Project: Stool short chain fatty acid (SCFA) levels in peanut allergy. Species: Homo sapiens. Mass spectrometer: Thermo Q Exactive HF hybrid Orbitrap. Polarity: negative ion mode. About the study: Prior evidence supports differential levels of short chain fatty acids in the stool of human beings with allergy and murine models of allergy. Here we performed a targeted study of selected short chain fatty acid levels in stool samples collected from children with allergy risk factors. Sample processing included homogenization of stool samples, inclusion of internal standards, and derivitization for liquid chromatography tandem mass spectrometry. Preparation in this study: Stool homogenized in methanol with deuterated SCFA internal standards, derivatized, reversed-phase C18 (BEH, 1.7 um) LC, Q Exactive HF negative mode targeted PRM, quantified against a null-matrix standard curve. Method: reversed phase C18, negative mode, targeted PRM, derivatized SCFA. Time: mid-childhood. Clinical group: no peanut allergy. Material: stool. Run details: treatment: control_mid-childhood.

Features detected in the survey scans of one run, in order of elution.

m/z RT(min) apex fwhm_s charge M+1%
464.1174 8.97 3.9e4 2 1 14
357.1744 8.98 8.4e4 6 1 19
215.1285 9.00 2.0e5 4 - -
237.1106 9.00 3.2e4 4 1 15
334.1023 9.00 2.9e4 3 1 14
266.1148 9.01 4.7e5 3 1 14
329.1106 9.02 3.9e4 3 1 17
341.1430 9.03 1.2e5 5 1 18
213.0149 9.06 4.5e4 26 - -
357.1744 9.11 8.0e4 5 1 21
245.1605 9.15 5.1e5 3 1 12
308.1565 9.15 4.1e4 3 - -
281.1374 9.15 3.4e4 3 - -
325.1117 9.15 4.3e4 4 1 18
171.9800 9.16 9.5e4 3 1 7
244.1542 9.16 6.3e4 3 - -
311.1325 9.18 9.8e4 7 1 16
415.1376 9.19 4.3e5 3 1 20
451.1143 9.19 1.2e5 3 1 19
478.1332 9.19 1.1e5 3 1 18
443.0962 9.19 3.1e4 3 1 23
236.1039 9.21 1.1e6 3 1 12
183.0041 9.21 1.1e5 3 1 7
272.0810 9.21 6.7e4 3 1 15
299.0998 9.21 6.4e4 3 1 12
371.1536 9.23 6.5e4 26 - -
313.1658 9.25 7.8e4 4 1 18
307.0509 9.25 3.2e4 4 - -
242.1766 9.26 5.8e4 2 - -
370.0255 9.26 4.1e4 5 - -
390.0834 9.27 1.7e5 5 - -
344.0491 9.27 1.6e5 6 - -
347.0858 9.27 8.3e4 5 - -
335.1924 9.27 7.9e4 5 - -
343.1281 9.27 6.7e4 4 - -
415.0736 9.27 2.9e4 4 - -
308.1564 9.28 1.7e6 5 1 14
458.0709 9.28 2.0e5 5 1 18
284.1315 9.28 3.5e4 4 - -
245.1602 9.28 8.5e7 4 1 12
281.1373 9.28 7.3e6 4 1 12
491.3287 9.28 1.2e6 3 1 19
291.1662 9.28 1.1e6 4 1 11
246.1582 9.28 8.8e5 4 1 10
313.1481 9.28 6.6e5 5 1 14
490.3225 9.28 2.5e5 3 - -
359.1537 9.28 1.6e5 5 1 21
343.1375 9.28 1.6e5 4 1 14
290.1599 9.28 1.3e5 4 - -
363.0967 9.28 1.2e5 4 - -
375.2239 9.28 8.1e4 3 - -
312.1419 9.28 7.8e4 4 - -
282.1345 9.28 6.3e4 5 - -
381.1358 9.28 4.8e4 4 - -
352.0803 9.28 3.8e4 4 - -
359.1411 9.28 3.2e4 3 - -
337.0573 9.28 3.0e4 5 - -
244.1544 9.29 1.1e7 4 - -
342.0513 9.29 2.5e5 6 1 7
242.1765 9.29 2.3e5 3 1 9
489.3161 9.29 6.3e4 3 - -
229.1652 9.29 6.1e4 4 - -
349.0814 9.29 4.0e4 4 - -
346.0466 9.29 3.7e4 6 - -
280.1310 9.29 9.5e5 4 - -
282.1281 9.29 3.0e5 4 - -
279.1247 9.29 1.3e5 3 - -
343.0593 9.29 6.8e4 5 - -
345.0571 9.29 4.8e4 5 - -
380.0545 9.29 4.1e4 5 - -
215.0095 9.29 3.9e4 5 - -
341.0450 9.29 3.2e4 5 - -
307.1501 9.30 2.4e5 5 - -
170.9432 9.30 7.6e4 1 - -
457.0644 9.30 3.6e4 2 - -
243.1482 9.31 1.4e6 4 - -
242.1420 9.31 2.5e5 3 - -
306.1437 9.31 4.1e4 5 - -
310.1634 9.31 2.8e4 1 - -
385.0905 9.32 3.2e4 2 - -
241.1356 9.32 3.0e4 2 - -
272.0810 9.35 6.8e4 4 1 16
236.1040 9.35 1.1e6 4 1 12
298.1564 9.35 1.3e5 5 - -
299.0998 9.35 5.8e4 3 1 12
315.1241 9.36 2.7e4 3 - -
205.8392 9.38 3.5e4 11 - -
225.1494 9.39 1.0e5 8 - -
409.0906 9.39 4.6e4 3 1 20
357.1744 9.42 2.1e5 4 1 20
349.9377 9.42 2.7e4 13 - -
331.0799 9.44 4.6e5 3 1 14
394.0755 9.44 1.0e5 3 1 14
367.0565 9.44 7.3e4 3 1 12
207.8363 9.44 3.5e4 12 - -
377.0854 9.44 3.6e4 3 - -
399.0673 9.44 3.1e4 3 - -
298.1564 9.48 2.4e5 7 - -
300.0990 9.49 3.0e5 3 1 17
427.1010 9.49 1.6e5 3 1 20
371.1536 9.49 9.8e4 11 1 18
215.8681 9.49 3.1e4 14 - -
355.1223 9.49 2.8e4 5 - -
352.8539 9.49 2.8e4 86 - -
415.1377 9.49 2.8e4 3 - -
355.1587 9.52 6.7e4 5 - -
337.0731 9.52 4.0e4 5 - -
269.0855 9.52 3.9e5 5 1 15
357.1744 9.52 1.9e5 4 1 24
339.0191 9.52 4.1e4 2 - -
206.9723 9.53 1.3e5 16 - -
297.1285 9.53 9.8e4 4 - -
340.0089 9.54 3.5e4 6 - -
375.0982 9.54 2.9e4 4 - -
479.2534 9.54 1.3e6 3 1 23
307.1105 9.54 5.3e5 4 1 14
303.1159 9.54 2.7e4 5 - -
239.1226 9.55 9.8e7 4 1 12
275.0998 9.55 8.3e6 4 1 12
302.1186 9.55 1.9e6 5 1 12
285.1285 9.55 1.0e6 4 1 14
240.1202 9.55 9.4e5 4 1 10
336.0138 9.55 2.6e5 6 1 10
384.0457 9.55 2.6e5 4 1 14
337.1000 9.55 1.4e5 5 1 14
357.0590 9.55 1.4e5 4 - -
353.1159 9.55 1.4e5 5 1 15
341.0481 9.55 1.0e5 5 - -
337.0218 9.55 1.0e5 4 1 16
329.1548 9.55 9.5e4 4 1 24
276.0969 9.55 9.2e4 3 - -
369.1861 9.55 6.0e4 4 - -
337.0907 9.55 5.9e4 4 - -
374.0169 9.55 5.9e4 5 - -
238.1445 9.55 5.3e4 4 - -
343.0436 9.55 4.5e4 4 - -
274.0935 9.55 3.9e4 4 - -
409.0358 9.55 3.1e4 4 - -
331.0196 9.55 3.0e4 5 - -
353.1036 9.55 2.9e4 4 - -
238.1169 9.56 4.2e5 4 - -
452.0332 9.56 2.6e5 5 1 15
223.1278 9.56 5.3e4 4 - -
346.0425 9.56 4.6e4 4 - -
363.9882 9.56 4.1e4 5 - -
365.9849 9.56 2.8e4 3 - -
152.0456 9.56 2.7e4 4 - -
272.0809 9.57 8.8e4 4 - -
170.9435 9.57 8.4e4 16 - -
299.1599 9.57 3.3e4 13 - -
362.9410 9.57 2.7e4 5 - -
236.1042 9.58 1.0e6 4 1 11
311.1325 9.59 1.3e5 7 1 35
299.0999 9.59 3.4e4 2 - -
329.2336 9.59 3.0e4 3 - -
298.1564 9.59 2.9e5 8 - -
256.0727 9.61 5.8e4 4 1 18
266.1308 9.61 3.0e4 3 - -
298.1564 9.64 2.9e5 2 - -
250.9268 9.64 4.9e4 5 1 8
241.1444 9.65 6.1e4 10 1 15
341.1430 9.65 4.7e4 10 1 20
437.2760 9.72 4.6e4 14 - -
343.1587 9.77 6.9e4 5 1 21
192.0409 9.79 3.8e4 3 - -
299.1601 9.79 2.7e4 11 - -
450.2251 9.81 2.8e4 3 1 19
222.0518 9.82 4.4e4 3 1 13
170.9435 9.82 6.7e4 67 - -
471.2425 9.83 7.4e4 3 1 29
171.9800 9.86 2.1e5 3 1 7
328.1671 9.89 4.3e4 14 - -
327.1637 9.90 2.2e5 14 - -
299.1600 9.90 2.9e4 2 - -
333.0843 9.91 1.5e5 3 1 17
306.0652 9.91 1.1e5 3 1 16
368.9770 9.91 3.0e4 3 - -
270.0886 9.91 1.4e6 3 1 15
338.0761 9.91 3.2e4 3 - -
371.1535 9.91 9.9e4 9 1 19
366.9792 9.92 3.9e4 3 - -
341.1431 9.97 4.0e4 5 1 16
336.1760 10.00 3.1e4 5 1 19
299.1601 10.01 2.8e4 8 - -
229.1444 10.01 1.8e5 3 1 14
251.1264 10.02 3.1e4 3 - -
329.1760 10.03 3.7e4 3 1 22
265.1481 10.05 2.5e5 19 1 13
188.9510 10.05 3.4e4 11 - -
326.1515 10.07 3.7e4 4 - -
299.1600 10.08 3.0e4 3 - -
210.0959 10.08 2.8e4 4 - -
215.0095 10.09 3.1e4 3 - -
414.1172 10.09 3.0e4 2 1 22
299.1600 10.11 3.5e4 7 - -
443.0961 10.12 4.1e4 3 1 24
351.1240 10.12 3.0e4 3 1 26
355.1588 10.13 1.5e5 5 1 20
305.1185 10.13 4.6e4 3 1 20
164.0457 10.13 1.1e6 4 1 8
210.0516 10.13 1.1e5 4 1 10
200.0227 10.13 1.0e5 3 1 7
433.1282 10.15 6.2e4 54 - -
264.0563 10.16 2.8e4 3 - -
379.0799 10.17 6.0e4 3 1 21
297.1531 10.17 2.7e6 56 1 17
365.1406 10.17 2.7e5 55 1 19
355.1120 10.17 3.9e4 45 - -
325.1660 10.19 1.3e5 4 1 19
299.1489 10.20 1.2e5 53 - -
206.0567 10.25 6.7e4 3 1 13
299.1601 10.25 3.3e4 8 - -
355.1952 10.27 6.7e4 14 - -
313.1482 10.27 3.1e5 4 1 18
381.1357 10.27 3.6e4 4 1 23
420.1570 10.28 2.8e4 3 1 25
216.9655 10.31 1.6e6 3 1 6
305.0821 10.33 2.8e4 3 - -
213.1493 10.34 2.7e4 6 - -
357.1380 10.36 5.4e4 11 1 25
329.1760 10.36 4.7e5 3 1 21
397.1635 10.36 2.1e5 3 1 21
375.1816 10.36 1.9e5 3 1 23
465.1510 10.36 5.4e4 3 1 22
299.1601 10.36 2.9e4 3 - -
205.8392 10.37 3.5e4 80 - -
173.1176 10.40 2.8e4 5 - -
298.1564 10.47 2.5e5 6 - -
243.1601 10.47 3.9e4 3 1 15
471.2425 10.49 4.0e4 3 - -
369.1379 10.54 2.9e4 14 - -
325.1484 10.55 2.4e5 8 1 19
313.1482 10.58 1.5e6 4 1 17
381.1357 10.58 1.4e5 3 1 19
298.1564 10.59 1.9e5 6 - -
449.1232 10.59 3.1e4 3 1 21
495.3180 10.62 3.4e4 12 - -
471.2425 10.63 8.8e4 3 1 31
250.1197 10.64 7.9e4 3 1 15
283.1011 10.65 4.7e5 4 - -
351.0886 10.65 4.4e4 4 1 15
351.1240 10.65 2.8e4 3 1 26
227.1286 10.65 3.2e4 4 - -
311.1326 10.68 5.6e4 14 1 19
284.1043 10.68 1.1e5 6 1 13
298.1564 10.69 1.4e5 2 - -
359.1503 10.69 7.2e4 3 1 19
313.1448 10.69 2.4e5 3 1 22
381.1319 10.69 7.5e4 3 1 23
309.1710 10.70 8.6e4 4 - -
261.1889 10.71 2.9e4 3 - -
312.1722 10.73 8.7e4 39 - -
312.1722 10.74 8.3e4 2 - -
208.0723 10.75 4.6e4 4 1 11
341.1792 10.76 2.7e5 17 - -
211.0972 10.76 4.4e4 5 1 13
397.0904 10.76 3.1e4 3 1 21
409.1669 10.76 2.7e4 17 - -
313.1157 10.78 5.7e4 3 1 19
250.1197 10.79 6.5e5 3 1 13
286.0966 10.79 4.7e4 3 1 12
298.1564 10.79 1.5e5 6 - -
357.1744 10.81 6.4e4 6 1 21
216.9654 10.82 1.2e5 3 1 6
199.0759 10.82 6.8e4 3 1 13
298.1564 10.83 2.0e5 2 - -
170.9435 10.83 6.1e4 13 - -
299.0632 10.88 4.3e4 3 - -
236.0675 10.88 3.6e5 3 1 11
272.0445 10.88 4.2e4 3 1 10
193.0864 10.89 9.7e4 4 1 11
187.1333 10.90 2.8e4 5 - -
299.1599 10.93 4.0e4 6 - -
391.1766 10.95 5.4e4 3 - -
345.1708 10.96 9.5e4 3 1 24
297.2442 10.96 2.8e4 5 - -
413.1585 10.96 2.8e4 3 1 27
243.1601 10.96 1.8e5 3 1 14
447.1348 10.96 1.1e5 3 1 20
170.9434 10.96 5.2e4 3 - -
265.1422 10.96 3.4e4 3 - -
299.1598 10.98 4.4e4 3 - -
